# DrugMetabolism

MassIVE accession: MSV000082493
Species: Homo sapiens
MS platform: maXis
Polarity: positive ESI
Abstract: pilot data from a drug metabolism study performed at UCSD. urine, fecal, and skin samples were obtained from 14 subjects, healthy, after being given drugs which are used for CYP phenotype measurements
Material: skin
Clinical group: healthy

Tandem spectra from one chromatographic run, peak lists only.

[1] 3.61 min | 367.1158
105.067 ; intensité 3.1 / 180.985 ; intensité 5.5 / 181.017 ; intensité 3.8 / 211.097 ; intensité 3.9 / 237.060 ; intensité 3.2 /
245.116 ; intensité 3.2 / 265.088 ; intensité 3.6 / 279.109 ; intensité 3.1 / 283.084 ; intensité 3.5 / 284.192 ; intensité 3.1 /
365.135 ; intensité 100.0 / 365.190 ; intensité 15.2 / 365.230 ; intensité 20.0 / 367.120 ; intensité 20.2

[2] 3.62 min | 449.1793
133.063 ; intensité 4.4 / 227.126 ; intensité 3.3 / 233.076 ; intensité 3.4 / 241.141 ; intensité 3.3 / 245.139 ; intensité 3.7 /
249.115 ; intensité 2.3 / 259.156 ; intensité 2.4 / 333.097 ; intensité 7.3 / 415.254 ; intensité 2.5 / 429.250 ; intensité 7.9 /
447.190 ; intensité 2.5 / 447.263 ; intensité 6.8 / 447.300 ; intensité 2.5 / 449.179 ; intensité 100.0

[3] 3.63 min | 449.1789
127.109 ; intensité 1.1 / 143.103 ; intensité 1.0 / 149.057 ; intensité 2.1 / 241.141 ; intensité 1.4 / 242.145 ; intensité 1.0 /
293.141 ; intensité 1.1 / 333.093 ; intensité 1.3 / 333.209 ; intensité 1.1 / 403.250 ; intensité 1.4 / 413.231 ; intensité 1.2 /
429.250 ; intensité 1.7 / 447.233 ; intensité 5.9 / 447.272 ; intensité 4.0 / 449.178 ; intensité 100.0

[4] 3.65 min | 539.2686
151.109 ; intensité 5.6 / 158.991 ; intensité 3.7 / 191.108 ; intensité 5.0 / 209.151 ; intensité 5.1 / 233.076 ; intensité 4.7 /
235.156 ; intensité 3.7 / 382.176 ; intensité 3.6 / 412.160 ; intensité 5.0 / 536.304 ; intensité 7.0 / 536.334 ; intensité 7.7 /
537.260 ; intensité 7.9 / 537.302 ; intensité 13.5 / 537.348 ; intensité 11.7 / 539.268 ; intensité 100.0

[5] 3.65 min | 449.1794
89.056 ; intensité 12.8 / 105.030 ; intensité 4.9 / 149.022 ; intensité 34.5 / 149.057 ; intensité 80.1 / 150.059 ; intensité 4.3 /
193.083 ; intensité 17.4 / 194.087 ; intensité 4.0 / 229.067 ; intensité 4.6 / 251.048 ; intensité 3.6 / 359.161 ; intensité 3.5 /
446.287 ; intensité 3.7 / 447.231 ; intensité 11.9 / 447.273 ; intensité 11.9 / 449.178 ; intensité 100.0

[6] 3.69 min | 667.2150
133.080 ; intensité 3.4 / 337.105 ; intensité 59.1 / 337.206 ; intensité 3.5 / 338.117 ; intensité 6.7 / 353.100 ; intensité 100.0 /
354.103 ; intensité 26.9 / 355.090 ; intensité 3.3 / 361.208 ; intensité 3.7 / 367.181 ; intensité 3.3 / 411.202 ; intensité 4.5 /
665.340 ; intensité 5.5 / 665.405 ; intensité 6.0

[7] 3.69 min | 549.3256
167.067 ; intensité 2.8 / 337.106 ; intensité 41.7 / 338.113 ; intensité 10.4 / 347.184 ; intensité 2.4 / 349.199 ; intensité 2.6 /
371.240 ; intensité 2.8 / 388.168 ; intensité 2.3 / 391.205 ; intensité 2.7 / 455.176 ; intensité 3.2 / 546.320 ; intensité 4.7 /
546.343 ; intensité 4.7 / 547.240 ; intensité 4.6 / 547.356 ; intensité 31.0 / 549.326 ; intensité 100.0

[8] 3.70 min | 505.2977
155.096 ; intensité 2.4 / 202.173 ; intensité 2.5 / 233.081 ; intensité 11.4 / 252.089 ; intensité 2.6 / 279.163 ; intensité 2.4 /
322.202 ; intensité 2.1 / 345.240 ; intensité 2.4 / 389.189 ; intensité 2.1 / 443.238 ; intensité 2.4 / 485.292 ; intensité 2.2 /
485.328 ; intensité 2.3 / 487.339 ; intensité 2.3 / 503.301 ; intensité 17.7 / 505.301 ; intensité 100.0

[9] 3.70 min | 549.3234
111.075 ; intensité 2.2 / 233.074 ; intensité 3.5 / 331.148 ; intensité 2.2 / 337.103 ; intensité 27.9 / 338.110 ; intensité 8.5 /
359.200 ; intensité 4.9 / 371.197 ; intensité 2.8 / 387.200 ; intensité 2.1 / 407.277 ; intensité 2.4 / 489.286 ; intensité 2.2 /
529.299 ; intensité 2.2 / 547.294 ; intensité 8.3 / 547.360 ; intensité 22.3 / 549.325 ; intensité 100.0

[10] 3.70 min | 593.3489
151.071 ; intensité 3.0 / 233.073 ; intensité 3.0 / 249.137 ; intensité 3.0 / 275.136 ; intensité 3.0 / 280.152 ; intensité 2.9 /
321.162 ; intensité 2.9 / 321.202 ; intensité 3.6 / 353.101 ; intensité 7.5 / 353.194 ; intensité 3.9 / 379.207 ; intensité 3.7 /
389.204 ; intensité 3.4 / 590.330 ; intensité 5.2 / 591.319 ; intensité 15.5 / 593.351 ; intensité 100.0

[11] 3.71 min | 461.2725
133.094 ; intensité 4.9 / 157.049 ; intensité 5.0 / 189.125 ; intensité 4.3 / 227.127 ; intensité 5.3 / 249.114 ; intensité 8.6 /
253.139 ; intensité 6.9 / 261.114 ; intensité 4.7 / 341.170 ; intensité 4.3 / 387.202 ; intensité 4.8 / 403.215 ; intensité 4.3 /
441.254 ; intensité 4.5 / 459.226 ; intensité 7.9 / 459.266 ; intensité 9.6 / 461.273 ; intensité 100.0

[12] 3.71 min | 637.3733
283.135 ; intensité 5.7 / 351.215 ; intensité 4.2 / 353.098 ; intensité 4.9 / 354.100 ; intensité 4.8 / 365.138 ; intensité 10.3 /
377.231 ; intensité 4.9 / 399.227 ; intensité 4.6 / 450.112 ; intensité 4.2 / 599.414 ; intensité 4.9 / 634.357 ; intensité 5.9 /
635.238 ; intensité 5.5 / 635.296 ; intensité 8.4 / 635.381 ; intensité 17.3 / 637.377 ; intensité 100.0

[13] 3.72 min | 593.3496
209.109 ; intensité 2.8 / 261.112 ; intensité 3.7 / 263.122 ; intensité 3.3 / 269.130 ; intensité 2.8 / 321.216 ; intensité 2.5 /
337.097 ; intensité 3.1 / 353.106 ; intensité 8.2 / 355.209 ; intensité 2.9 / 379.210 ; intensité 2.7 / 419.202 ; intensité 3.1 /
536.263 ; intensité 2.1 / 591.280 ; intensité 3.2 / 591.322 ; intensité 9.9 / 593.350 ; intensité 100.0

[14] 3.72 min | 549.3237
213.115 ; intensité 3.9 / 227.127 ; intensité 7.1 / 245.140 ; intensité 4.8 / 261.110 ; intensité 3.1 / 337.105 ; intensité 29.2 /
338.105 ; intensité 5.7 / 387.201 ; intensité 5.9 / 387.244 ; intensité 5.5 / 415.232 ; intensité 4.1 / 511.292 ; intensité 3.8 /
547.293 ; intensité 7.8 / 547.325 ; intensité 9.6 / 547.360 ; intensité 18.3 / 549.323 ; intensité 100.0

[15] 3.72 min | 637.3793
219.130 ; intensité 3.8 / 307.200 ; intensité 3.4 / 321.208 ; intensité 3.7 / 325.202 ; intensité 4.0 / 337.102 ; intensité 4.3 /
366.136 ; intensité 2.5 / 493.232 ; intensité 3.0 / 581.289 ; intensité 2.7 / 616.311 ; intensité 2.6 / 634.245 ; intensité 3.4 /
634.315 ; intensité 3.4 / 634.370 ; intensité 5.8 / 635.345 ; intensité 9.3 / 637.375 ; intensité 100.0

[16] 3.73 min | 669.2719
227.144 ; intensité 5.7 / 337.105 ; intensité 49.2 / 338.110 ; intensité 12.4 / 339.114 ; intensité 4.3 / 353.100 ; intensité 48.4 /
354.105 ; intensité 10.6 / 355.101 ; intensité 4.0 / 489.209 ; intensité 4.0 / 549.225 ; intensité 11.6 / 550.232 ; intensité 4.2 /
609.250 ; intensité 31.1 / 610.253 ; intensité 8.7 / 667.331 ; intensité 4.2 / 669.271 ; intensité 100.0

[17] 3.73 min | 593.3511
105.065 ; intensité 2.2 / 109.100 ; intensité 2.2 / 251.131 ; intensité 3.3 / 261.109 ; intensité 10.5 / 265.135 ; intensité 3.0 /
291.171 ; intensité 3.1 / 353.098 ; intensité 12.4 / 354.097 ; intensité 4.3 / 376.183 ; intensité 2.2 / 379.205 ; intensité 2.6 /
590.342 ; intensité 4.4 / 591.252 ; intensité 3.1 / 591.314 ; intensité 11.4 / 593.349 ; intensité 100.0

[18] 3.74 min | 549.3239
227.128 ; intensité 4.9 / 245.134 ; intensité 2.7 / 275.127 ; intensité 4.1 / 335.176 ; intensité 4.8 / 337.104 ; intensité 31.3 /
337.202 ; intensité 2.7 / 338.110 ; intensité 9.4 / 359.208 ; intensité 3.9 / 387.237 ; intensité 2.7 / 529.274 ; intensité 5.2 /
532.305 ; intensité 3.0 / 546.344 ; intensité 7.0 / 547.358 ; intensité 46.0 / 549.325 ; intensité 100.0

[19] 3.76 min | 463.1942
123.109 ; intensité 4.2 / 125.093 ; intensité 2.7 / 163.115 ; intensité 3.5 / 233.080 ; intensité 4.2 / 261.105 ; intensité 5.8 /
347.107 ; intensité 5.7 / 365.195 ; intensité 3.3 / 405.221 ; intensité 2.8 / 443.258 ; intensité 4.7 / 460.266 ; intensité 5.5 /
461.241 ; intensité 12.0 / 461.282 ; intensité 10.1 / 461.325 ; intensité 3.9 / 463.194 ; intensité 100.0

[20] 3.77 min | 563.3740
323.188 ; intensité 10.6 / 347.217 ; intensité 7.4 / 365.226 ; intensité 11.2 / 402.355 ; intensité 7.0 / 421.268 ; intensité 5.7 /
445.250 ; intensité 9.1 / 447.264 ; intensité 15.3 / 459.264 ; intensité 7.9 / 503.299 ; intensité 12.1 / 506.321 ; intensité 7.7 /
542.312 ; intensité 6.7 / 549.337 ; intensité 5.9 / 560.328 ; intensité 7.0 / 561.340 ; intensité 100.0

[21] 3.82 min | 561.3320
213.114 ; intensité 40.6 / 227.129 ; intensité 29.6 / 231.127 ; intensité 22.3 / 245.138 ; intensité 19.6 / 355.211 ; intensité 30.0 /
373.222 ; intensité 71.1 / 387.238 ; intensité 39.2 / 401.216 ; intensité 47.6 / 525.312 ; intensité 37.7 / 526.308 ; intensité 20.6 /
543.315 ; intensité 69.2 / 544.324 ; intensité 27.4 / 559.321 ; intensité 63.2 / 561.338 ; intensité 100.0

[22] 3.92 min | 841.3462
167.103 ; intensité 1.5 / 221.134 ; intensité 1.9 / 247.088 ; intensité 1.5 / 272.261 ; intensité 1.6 / 339.196 ; intensité 1.9 /
375.220 ; intensité 1.5 / 721.299 ; intensité 4.7 / 781.323 ; intensité 14.0 / 782.330 ; intensité 4.5 / 783.303 ; intensité 1.7 /
808.628 ; intensité 1.7 / 839.376 ; intensité 1.6 / 839.468 ; intensité 1.5 / 841.348 ; intensité 100.0

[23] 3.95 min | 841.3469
279.178 ; intensité 1.8 / 339.200 ; intensité 2.1 / 481.224 ; intensité 1.5 / 541.240 ; intensité 1.6 / 601.257 ; intensité 1.7 /
661.304 ; intensité 1.5 / 721.304 ; intensité 3.5 / 722.309 ; intensité 1.1 / 739.944 ; intensité 1.1 / 781.324 ; intensité 17.3 /
782.326 ; intensité 7.5 / 783.329 ; intensité 2.3 / 837.457 ; intensité 1.3 / 841.346 ; intensité 100.0

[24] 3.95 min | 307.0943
121.097 ; intensité 5.4 / 137.056 ; intensité 100.0 / 138.058 ; intensité 10.0 / 149.014 ; intensité 4.1 / 176.046 ; intensité 4.5 /
179.006 ; intensité 4.1 / 182.150 ; intensité 9.4 / 228.101 ; intensité 4.2 / 253.119 ; intensité 4.9 / 263.084 ; intensité 14.0 /
289.161 ; intensité 6.4 / 305.158 ; intensité 12.4 / 305.212 ; intensité 4.9 / 307.093 ; intensité 77.2

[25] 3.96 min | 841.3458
229.129 ; intensité 1.3 / 339.192 ; intensité 2.0 / 340.214 ; intensité 1.7 / 481.224 ; intensité 3.6 / 494.223 ; intensité 1.4 /
541.249 ; intensité 1.7 / 542.231 ; intensité 1.7 / 601.257 ; intensité 3.2 / 721.298 ; intensité 7.6 / 781.324 ; intensité 21.4 /
782.329 ; intensité 8.1 / 783.335 ; intensité 1.4 / 839.461 ; intensité 2.0 / 841.345 ; intensité 100.0

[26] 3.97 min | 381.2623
107.083 ; intensité 8.9 / 111.039 ; intensité 8.1 / 147.066 ; intensité 8.1 / 193.099 ; intensité 8.9 / 210.107 ; intensité 8.6 /
223.093 ; intensité 8.6 / 263.102 ; intensité 11.7 / 265.143 ; intensité 10.9 / 305.182 ; intensité 9.4 / 323.171 ; intensité 9.2 /
345.241 ; intensité 16.3 / 379.114 ; intensité 22.6 / 379.260 ; intensité 30.0 / 381.258 ; intensité 100.0

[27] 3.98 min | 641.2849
227.128 ; intensité 20.4 / 263.083 ; intensité 7.2 / 301.100 ; intensité 9.0 / 330.301 ; intensité 9.3 / 337.105 ; intensité 7.5 /
453.184 ; intensité 16.2 / 454.181 ; intensité 12.4 / 471.178 ; intensité 6.0 / 472.198 ; intensité 8.8 / 638.365 ; intensité 6.3 /
639.272 ; intensité 9.5 / 639.332 ; intensité 20.1 / 639.377 ; intensité 6.4 / 641.283 ; intensité 100.0

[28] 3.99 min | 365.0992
123.076 ; intensité 3.2 / 134.984 ; intensité 2.5 / 141.070 ; intensité 2.6 / 156.074 ; intensité 2.3 / 159.090 ; intensité 2.6 /
180.989 ; intensité 11.6 / 211.093 ; intensité 3.4 / 255.063 ; intensité 2.6 / 320.708 ; intensité 3.0 / 339.148 ; intensité 2.3 /
348.217 ; intensité 3.5 / 363.178 ; intensité 3.7 / 363.216 ; intensité 6.4 / 365.099 ; intensité 100.0

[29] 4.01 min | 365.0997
111.077 ; intensité 7.5 / 120.072 ; intensité 6.6 / 152.992 ; intensité 5.9 / 180.988 ; intensité 27.7 / 198.998 ; intensité 7.8 /
223.118 ; intensité 5.9 / 263.079 ; intensité 6.4 / 293.151 ; intensité 5.7 / 329.192 ; intensité 7.6 / 336.183 ; intensité 5.9 /
348.199 ; intensité 5.7 / 349.248 ; intensité 7.1 / 363.217 ; intensité 18.7 / 365.101 ; intensité 100.0

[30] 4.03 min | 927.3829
365.210 ; intensité 1.4 / 425.235 ; intensité 1.0 / 627.276 ; intensité 1.8 / 687.294 ; intensité 1.2 / 747.303 ; intensité 1.4 /
807.338 ; intensité 5.7 / 808.347 ; intensité 1.9 / 809.352 ; intensité 1.4 / 842.011 ; intensité 1.1 / 867.359 ; intensité 12.3 /
868.367 ; intensité 5.9 / 869.340 ; intensité 1.2 / 869.387 ; intensité 1.6 / 927.382 ; intensité 100.0
